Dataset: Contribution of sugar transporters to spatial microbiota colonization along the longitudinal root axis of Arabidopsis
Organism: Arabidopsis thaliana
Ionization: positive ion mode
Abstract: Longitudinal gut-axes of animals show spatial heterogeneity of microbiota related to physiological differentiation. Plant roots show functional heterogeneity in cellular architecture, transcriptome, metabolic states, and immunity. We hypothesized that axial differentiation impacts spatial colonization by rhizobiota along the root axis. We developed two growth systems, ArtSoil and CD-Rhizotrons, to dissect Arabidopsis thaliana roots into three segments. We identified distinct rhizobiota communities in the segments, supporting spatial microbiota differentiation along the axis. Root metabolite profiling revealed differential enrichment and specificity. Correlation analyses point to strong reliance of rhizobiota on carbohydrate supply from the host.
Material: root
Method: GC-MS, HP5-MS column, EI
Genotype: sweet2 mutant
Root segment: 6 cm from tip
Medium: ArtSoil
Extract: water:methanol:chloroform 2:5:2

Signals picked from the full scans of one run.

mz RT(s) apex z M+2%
155.1 647 5.9e4 1 6
281.0 654 1.6e5 1 19
399.0 654 2.2e4 1 -
327.0 654 6.1e4 1 22
415.1 654 5.6e4 1 28
503.2 654 3.9e4 1 -
341.0 654 3.5e4 1 24
147.1 655 2.1e5 1 10
73.1 655 1.8e5 1 -
190.1 655 3.0e4 - -
133.0 655 2.8e4 - -
191.1 655 2.5e4 1 9
233.1 656 8.8e4 1 9
245.1 656 4.7e4 1 12
189.1 656 3.7e4 - -
175.0 656 2.1e4 1 22
335.1 656 2.0e4 1 18
117.1 662 2.9e4 1 8
73.1 662 5.6e4 - -
243.1 662 3.3e4 1 10
115.1 662 2.7e4 - -
100.0 662 2.3e4 - -
116.0 662 2.2e4 - -
159.1 667 1.4e5 1 6
73.1 667 8.9e4 1 -
155.1 667 7.6e4 1 5
83.1 667 7.5e4 1 3
97.1 667 6.9e4 1 6
75.0 667 5.9e4 - -
216.1 667 5.0e4 1 7
245.1 667 4.5e4 1 8
215.1 667 4.3e4 - -
143.0 667 4.1e4 1 27
69.1 667 3.2e4 - -
117.0 667 3.0e4 1 9
139.1 667 2.8e4 1 27
231.1 667 2.1e4 1 8
213.1 667 2.0e4 - -
125.1 667 1.9e4 - -
174.1 669 2.6e4 1 8
